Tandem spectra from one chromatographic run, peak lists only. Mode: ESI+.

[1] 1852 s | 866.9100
# Ion m/z;Intensity
404.989;1
508.484;1
517.471;3
538.339;2
540.315;3
582.450;5
583.316;5
584.278;11
585.405;2
682.752;2
683.736;8
684.732;3
721.570;1
740.962;1
749.368;1
753.909;1
754.568;11
755.715;5
756.587;10
779.499;23
780.531;13
782.480;30
783.649;2
790.432;2
796.888;1
798.425;100
799.497;4
806.485;11
807.484;27
808.494;43
809.594;18
816.490;2
822.588;2
823.445;6
824.450;5
825.557;3

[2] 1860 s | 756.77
# Ion m/z;Intensity
441.425;2
500.446;1
551.552;5
552.657;1
572.692;4
573.574;23
574.563;6
695.525;2
696.714;23
697.494;100
698.455;18

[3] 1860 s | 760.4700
# Ion m/z;Intensity
433.358;6
457.387;8
463.288;5
479.400;9
480.301;6
481.460;6
504.436;7
506.525;11
533.872;6
569.081;15
570.101;6
576.421;5
585.241;8
594.875;6
607.349;7
633.675;7
635.153;16
636.129;8
637.542;12
644.869;7
673.056;6
675.080;5
676.063;7
691.897;12
692.917;16
699.722;36
700.503;100
701.540;20
703.044;15
709.776;5
713.788;6
716.464;15
717.828;8
741.522;7
742.697;8
743.492;7

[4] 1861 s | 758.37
# Ion m/z;Intensity
302.997;1
437.326;2
453.216;2
479.399;1
501.250;2
551.502;1
552.518;5
573.601;4
574.538;16
575.508;5
611.729;1
630.852;1
633.482;8
634.582;3
690.129;1
696.831;1
697.688;12
698.462;100
699.565;24
700.738;1

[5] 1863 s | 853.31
# Ion m/z;Intensity
389.397;1
524.257;4
525.367;1
568.373;11
569.365;4
570.445;5
572.399;2
668.600;6
669.615;9
670.569;4
725.594;6
726.666;2
740.468;1
741.458;2
755.827;1
756.611;6
764.589;3
765.507;3
767.542;3
768.591;3
778.398;1
782.672;9
783.608;100
784.579;97
785.551;25
791.612;5
792.557;67
793.496;63
794.526;32
795.695;2
808.545;2
809.521;3
810.494;2
811.642;2
834.395;1

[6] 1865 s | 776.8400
# Ion m/z;Intensity
463.304;3
464.386;2
478.421;2
490.371;2
491.497;3
492.449;2
493.828;4
494.471;7
495.436;2
496.353;4
497.537;2
506.292;2
509.334;1
519.339;2
520.420;9
521.710;3
522.450;7
538.549;2
592.359;3
631.431;2
634.626;3
650.848;2
651.606;27
652.685;21
653.799;12
677.129;2
705.626;2
715.551;21
716.458;100
717.532;5
731.854;6
732.555;35
733.582;13
743.632;3
757.407;2
758.065;2

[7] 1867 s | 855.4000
# Ion m/z;Intensity
522.449;2
524.238;5
525.360;2
568.420;3
569.442;6
570.380;9
571.632;5
572.403;11
670.682;9
671.554;21
672.646;5
726.678;3
728.630;2
741.497;2
742.544;5
756.588;10
757.619;4
767.571;9
768.681;4
769.595;5
770.558;6
778.647;2
779.819;2
780.666;7
784.942;4
785.612;36
786.563;19
793.439;4
794.530;65
795.486;100
796.488;41
797.598;3
810.480;3
811.521;6
812.446;2
813.545;3

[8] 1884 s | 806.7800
# Ion m/z;Intensity
437.247;1
457.399;1
491.270;1
506.427;1
522.425;22
523.561;7
524.387;5
525.469;3
537.301;1
621.396;4
622.558;20
623.587;37
624.637;16
664.785;1
665.761;1
681.778;3
683.681;4
696.061;2
719.583;6
720.590;4
737.190;2
739.652;2
745.689;11
746.516;82
747.469;100
748.537;33
759.798;1
762.511;5
763.463;10
764.401;1
765.013;3
788.378;3
789.574;1

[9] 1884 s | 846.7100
# Ion m/z;Intensity
381.292;3
382.396;3
465.162;5
478.518;3
481.364;3
497.324;3
540.345;12
541.326;16
542.335;8
559.456;3
560.432;40
561.311;46
562.310;34
563.274;4
588.386;5
589.393;11
590.380;7
661.650;3
662.558;11
663.466;8
700.568;2
704.541;3
757.758;10
758.562;59
759.530;37
760.684;2
771.365;2
785.603;26
786.534;100
787.457;59
788.604;3
799.521;5
801.748;4
802.510;40
803.504;28
827.484;2

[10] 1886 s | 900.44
# Ion m/z;Intensity
614.624;4
615.524;3
616.466;4
619.605;3
642.477;3
717.370;3
752.448;3
756.556;6
757.563;8
758.599;4
762.506;3
772.550;8
773.605;6
782.527;6
783.528;6
784.561;10
785.546;5
786.532;4
788.643;3
810.906;8
811.528;38
812.489;33
813.495;100
814.509;9
824.630;3
825.532;3
826.564;3
830.485;21
831.527;20
832.570;14
838.657;5
839.520;14
840.561;19
841.552;23
842.639;5
853.443;3

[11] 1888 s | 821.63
# Ion m/z;Intensity
373.378;1
536.359;2
537.691;1
538.396;7
539.349;1
540.422;3
637.323;9
638.421;4
639.489;4
679.525;2
680.629;1
697.570;1
733.642;1
735.425;10
752.370;3
753.543;5
754.486;3
761.441;100
762.460;48
763.456;33
764.444;1
777.519;19
778.588;5
779.670;12

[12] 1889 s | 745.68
# Ion m/z;Intensity
383.423;1
386.363;3
461.378;2
463.364;2
481.295;1
489.258;1
560.648;2
561.405;3
605.494;5
621.542;12
622.694;5
623.748;1
647.538;3
648.671;1
684.734;12
685.440;100
686.418;36
687.435;7
701.418;4
703.400;57

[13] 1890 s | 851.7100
# Ion m/z;Intensity
524.416;1
568.308;9
569.296;1
667.414;2
668.541;2
669.594;5
725.576;1
763.542;7
764.533;2
765.565;3
782.576;100
783.587;43
784.667;14
790.894;5
791.496;22
792.515;27
793.451;18
794.424;2
807.542;3
808.748;1
809.624;4

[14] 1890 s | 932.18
# Ion m/z;Intensity
287.028;100
288.107;9
305.108;3
465.316;4
485.275;6
647.343;9
648.281;6
667.702;5
762.665;3
768.500;4
782.636;3
783.578;9
784.557;19
785.542;11
796.667;6
798.506;3
804.515;4
812.612;5
820.568;3
834.658;3
843.581;8
844.711;5
845.596;22
846.595;13
856.553;8
857.566;4
858.640;4
862.498;6
863.597;5
864.550;11
871.434;5
872.386;14
873.461;16
874.456;6
913.509;3
914.616;4

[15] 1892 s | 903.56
# Ion m/z;Intensity
287.049;8
509.270;8
618.407;11
619.255;6
621.640;10
697.578;7
755.429;8
756.422;55
757.460;14
762.712;3
774.389;6
776.602;6
778.458;8
782.669;9
783.578;3
784.604;8
790.294;7
791.038;6
813.572;3
815.466;100
816.398;41
817.502;55
818.620;4
824.538;3
826.453;9
827.573;5
828.639;24
829.637;9
830.585;10
834.643;43
835.673;42
836.695;22
843.412;19
844.512;36
845.384;19
846.539;8

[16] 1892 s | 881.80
# Ion m/z;Intensity
287.170;4
596.357;5
598.384;6
599.638;6
625.536;3
697.589;6
698.566;7
699.562;8
754.593;12
755.556;3
756.709;6
768.506;14
769.549;9
770.477;7
783.596;10
784.632;7
793.476;95
794.517;41
795.594;35
796.616;9
797.542;5
798.572;3
804.472;3
805.684;3
806.579;9
807.583;6
808.535;15
812.556;100
813.582;35
814.653;11
820.624;9
821.532;40
822.578;40
823.547;28
824.650;18
839.558;3

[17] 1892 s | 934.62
# Ion m/z;Intensity
287.000;66
288.120;15
318.998;6
497.338;5
648.439;6
650.321;6
764.559;7
770.641;4
780.549;6
782.519;6
784.481;4
785.550;12
786.530;7
787.619;5
788.613;7
796.626;5
797.676;4
798.569;8
805.590;5
806.591;6
808.629;6
820.481;4
822.502;7
845.569;18
846.616;17
847.449;100
848.438;47
858.453;5
860.573;5
864.536;4
865.428;9
866.437;14
873.316;7
874.373;13
875.490;14
876.498;6

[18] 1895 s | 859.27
# Ion m/z;Intensity
525.307;1
572.284;3
573.363;3
574.359;3
576.405;2
673.511;2
674.540;12
675.553;27
676.572;12
769.623;2
770.600;14
771.593;9
772.567;5
773.522;3
774.506;2
781.703;1
782.548;8
783.570;12
784.542;8
785.682;2
789.541;3
790.543;8
791.692;3
798.457;72
799.511;100
800.529;43
801.484;3
814.581;1
815.529;1

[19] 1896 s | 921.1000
# Ion m/z;Intensity
303.016;10
481.276;10
529.114;5
551.425;3
636.396;4
637.375;4
638.299;5
663.322;5
756.598;20
757.528;4
758.561;4
772.407;13
773.352;5
774.616;5
782.594;5
784.731;4
785.723;6
807.552;3
808.575;8
809.631;9
810.585;5
815.349;3
831.261;7
832.536;59
833.536;42
834.492;25
835.539;100
837.657;6
851.866;9
852.816;6
853.575;10
854.497;3
859.909;3
861.267;6
862.492;4
863.625;3

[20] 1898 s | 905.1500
# Ion m/z;Intensity
287.113;9
465.399;3
697.485;10
698.570;4
721.486;6
741.524;4
756.527;100
757.556;46
758.503;10
768.566;8
769.550;4
772.725;4
778.637;6
783.538;8
784.635;5
792.517;5
793.521;4
815.674;4
816.576;28
817.578;27
818.504;15
819.580;12
820.567;4
827.718;5
828.776;9
829.665;11
830.572;13
831.616;5
834.926;3
835.538;57
836.562;57
837.625;6
844.471;33
845.463;53
846.504;26
847.653;4

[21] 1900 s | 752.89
# Ion m/z;Intensity
453.534;2
467.506;1
469.428;2
470.249;1
494.405;1
495.354;2
496.383;9
497.538;3
498.425;1
524.511;1
568.577;6
569.577;30
570.640;2
589.747;3
605.558;11
606.693;4
627.541;68
628.528;27
629.669;1
649.675;1
678.689;1
684.903;2
692.481;43
693.452;100
694.481;12
705.846;1
708.674;5
709.511;10
733.569;2
734.413;1

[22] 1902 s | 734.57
# Ion m/z;Intensity
415.477;12
435.472;10
441.347;12
450.446;11
477.396;27
478.349;74
479.372;54
480.411;53
481.305;27
495.281;12
496.171;16
506.292;18
538.060;12
550.744;15
587.594;12
589.497;13
609.463;18
611.089;25
616.249;13
634.758;11
635.564;15
636.997;21
649.870;10
664.552;13
666.758;22
673.354;17
674.542;100
675.478;93
676.544;24
690.433;19
691.391;31
692.232;32
705.475;12
715.420;13
716.440;53
717.214;11

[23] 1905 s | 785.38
# Ion m/z;Intensity
463.541;1
480.534;2
481.416;2
501.445;1
528.464;4
579.667;4
580.536;2
599.530;1
600.588;3
601.577;25
602.653;10
661.511;2
724.788;17
725.535;100
726.469;59
727.684;2
741.439;6
742.704;4
743.602;6

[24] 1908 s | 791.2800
# Ion m/z;Intensity
327.311;1
430.341;1
441.437;7
442.313;1
443.318;2
463.211;4
464.333;1
506.305;12
507.437;3
508.403;3
534.557;2
607.584;4
627.622;1
648.889;10
649.589;55
650.592;25
665.511;2
666.509;3
667.604;5
668.766;2
729.692;2
730.669;14
731.589;33
732.517;12
745.780;2
746.882;34
747.522;100
748.461;42
749.456;4
772.649;2

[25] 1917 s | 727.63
# Ion m/z;Intensity
523.579;2
542.792;2
543.563;6
544.739;4
545.633;9
602.572;3
666.689;14
667.531;100
668.481;31
669.425;34
683.490;2

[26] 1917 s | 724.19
# Ion m/z;Intensity
386.223;2
412.218;1
415.506;4
467.351;2
485.422;1
525.215;1
540.582;3
560.763;1
577.516;17
578.540;2
599.505;100
600.622;7
625.641;1
637.335;2
664.558;29
665.578;5
666.525;5
680.845;6
681.642;8
722.594;1

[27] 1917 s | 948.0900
# Ion m/z;Intensity
302.979;100
304.104;9
305.085;6
663.329;12
664.351;11
783.644;5
784.498;11
785.584;9
798.543;5
799.559;6
800.534;10
801.482;8
806.571;6
810.629;5
811.599;6
812.703;18
820.526;7
821.632;5
822.457;7
835.755;6
836.619;5
859.582;7
860.687;8
861.536;17
862.473;8
863.361;5
864.460;6
872.519;12
873.528;9
874.552;8
878.625;6
879.621;13
880.598;20
888.370;13
889.406;12
890.522;6

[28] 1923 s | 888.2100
# Ion m/z;Intensity
496.257;2
548.356;2
582.230;2
602.253;10
604.444;5
630.551;2
703.600;14
724.154;2
724.842;6
745.489;5
756.560;5
759.778;3
762.016;2
768.730;3
770.493;2
772.631;14
773.558;2
798.484;6
799.544;100
800.616;12
801.498;36
802.574;9
803.913;3
810.518;12
811.556;3
812.495;16
813.546;3
818.407;5
826.590;14
827.562;73
828.560;51
829.547;13
840.772;5
843.560;4
844.433;3
868.509;3

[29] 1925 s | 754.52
# Ion m/z;Intensity
487.414;1
496.374;2
497.342;2
498.415;2
549.700;3
570.704;5
571.499;24
629.373;6
631.299;1
655.408;1
694.575;56
695.505;100
696.608;5
710.362;1
711.213;1

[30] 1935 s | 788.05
# Ion m/z;Intensity
439.320;2
441.355;3
463.438;1
482.336;1
503.413;2
504.362;3
506.396;7
508.325;1
530.356;2
581.681;1
601.477;1
602.501;3
603.528;9
604.706;1
645.561;12
646.609;3
663.656;2
726.690;21
727.528;100
728.526;28
729.628;2
743.401;39
744.415;10
745.563;5

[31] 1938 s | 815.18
# Ion m/z;Intensity
463.235;4
464.474;3
465.469;2
486.452;1
507.744;1
508.613;2
509.458;2
510.602;2
528.456;5
529.393;8
530.361;3
557.577;1
560.375;2
630.638;3
631.585;3
632.424;2
672.725;2
673.557;8
674.624;2
697.424;4
729.652;2
730.554;1
741.566;5
745.384;5
746.526;4
747.620;1
753.740;5
754.563;23
755.511;39
756.546;100
757.555;40
764.501;4
770.450;11
771.503;27
772.479;9
773.511;1

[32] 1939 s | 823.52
# Ion m/z;Intensity
453.374;1
496.518;3
538.532;3
568.483;4
603.527;1
639.384;2
640.726;3
641.523;6
697.988;2
725.471;1
726.517;2
735.568;7
736.625;1
737.777;1
754.465;50
755.680;38
756.582;75
763.430;69
764.587;36
765.576;100
776.536;2
779.548;3
781.729;4

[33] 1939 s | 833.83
# Ion m/z;Intensity
506.475;2
649.576;30
650.612;17
651.714;9
745.545;3
746.802;2
747.678;9
756.508;10
757.609;3
758.565;3
772.900;21
773.564;100
774.560;72
775.506;31
789.388;2
791.429;3

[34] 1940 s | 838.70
# Ion m/z;Intensity
463.135;1
487.390;2
488.364;2
506.436;2
508.390;2
552.555;4
553.437;3
554.527;4
555.541;2
556.503;5
584.497;2
634.067;2
654.653;13
655.600;8
656.691;2
725.572;10
726.607;4
750.741;2
751.470;8
752.484;4
753.516;4
754.492;16
756.550;3
763.628;3
764.778;2
769.681;31
770.469;50
771.441;2
777.783;9
778.562;100
779.571;48
780.548;33
781.576;9
794.517;6
795.495;12
796.512;5

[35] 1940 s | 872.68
# Ion m/z;Intensity
588.297;14
589.296;2
615.173;2
688.543;2
689.419;11
690.474;5
725.500;6
729.046;2
743.832;2
744.741;4
745.661;2
746.739;3
756.560;8
757.707;5
759.729;2
770.714;2
784.611;14
785.484;78
786.556;32
787.589;6
788.679;3
796.331;5
797.669;10
798.556;72
799.597;16
803.543;17
804.552;77
805.575;15
811.683;13
812.672;33
813.495;100
814.480;46
815.585;3
825.911;3
829.509;6
830.593;2

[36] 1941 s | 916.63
# Ion m/z;Intensity
754.541;6
768.556;19
769.524;7
770.546;11
772.539;21
773.561;31
774.659;9
779.655;9
780.595;14
782.604;13
783.536;9
784.552;13
788.496;7
789.504;9
798.574;9
799.632;21
800.500;13
804.175;7
804.793;11
828.450;30
829.546;84
830.527;37
831.557;35
832.524;28
840.312;10
841.490;21
842.543;18
847.481;50
848.568;100
855.478;12
856.517;31
857.434;62
858.507;33
859.599;9
869.688;15
870.417;6

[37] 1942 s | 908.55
# Ion m/z;Intensity
283.215;3
287.115;13
465.292;4
513.513;3
575.288;3
576.346;2
603.530;4
622.319;4
623.451;7
624.351;5
625.532;10
647.760;4
723.582;9
724.753;3
744.377;3
754.673;2
758.543;4
780.475;4
795.510;3
796.519;5
810.715;4
819.582;12
820.540;100
821.602;35
831.483;4
833.462;25
834.391;3
838.859;4
839.652;3
847.513;40
848.478;32
849.463;25
850.558;7
875.187;4
889.603;3
890.406;3

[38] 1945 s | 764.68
# Ion m/z;Intensity
395.204;6
415.413;14
437.368;15
441.449;19
442.384;22
456.428;5
463.350;5
469.282;20
477.101;9
479.197;6
480.346;23
481.452;19
485.393;10
492.733;6
499.578;8
503.981;12
506.437;45
507.413;64
508.196;24
509.545;7
592.182;10
601.987;6
622.736;23
623.602;17
639.453;14
640.426;5
665.702;11
676.592;9
688.615;10
690.011;8
693.578;28
704.198;5
705.449;22
707.047;12
720.400;100
721.632;8

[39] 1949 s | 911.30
# Ion m/z;Intensity
497.326;5
626.352;7
656.622;3
750.654;6
756.808;4
762.802;2
769.141;2
772.845;2
782.597;8
783.685;9
796.639;3
798.531;9
799.548;6
800.358;3
810.555;4
821.744;3
822.498;11
823.455;38
824.434;23
825.431;100
827.576;5
828.507;2
835.686;3
836.685;7
838.829;4
841.698;7
842.544;3
843.403;5
844.485;14
850.526;5
851.644;5
852.504;13
853.529;11
854.681;10
866.298;7
894.515;3

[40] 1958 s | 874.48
# Ion m/z;Intensity
504.395;2
588.255;2
589.357;3
590.410;4
689.442;5
690.570;6
691.442;11
725.626;5
727.695;2
728.613;4
756.549;12
757.624;5
758.404;2
772.630;3
785.508;5
786.584;45
787.538;27
788.537;11
789.620;3
790.498;4
797.523;6
798.562;37
799.558;44
800.535;34
801.763;3
804.822;8
805.579;44
806.648;58
812.883;8
813.502;51
814.458;61
815.437;100
816.458;20
830.908;3
831.703;2
856.587;2

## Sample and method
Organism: Mus musculus
Mass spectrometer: LTQ FT
Study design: Mouse embryo tissue sections at embryonic day 12.5 or 15.5 were analysed by nanoDESI mass spectrometry with data-dependent MS/MS. Different embryonic regions (spinal cord, motor pool, limb, abdomen, trunk) and solvents were sampled, covering phospholipids and small metabolites.
Sample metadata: time: embryonic day 12.5; material: trunk tissue section
Study: mouse embryo tissue section nanoDESI data dependent collection
Repository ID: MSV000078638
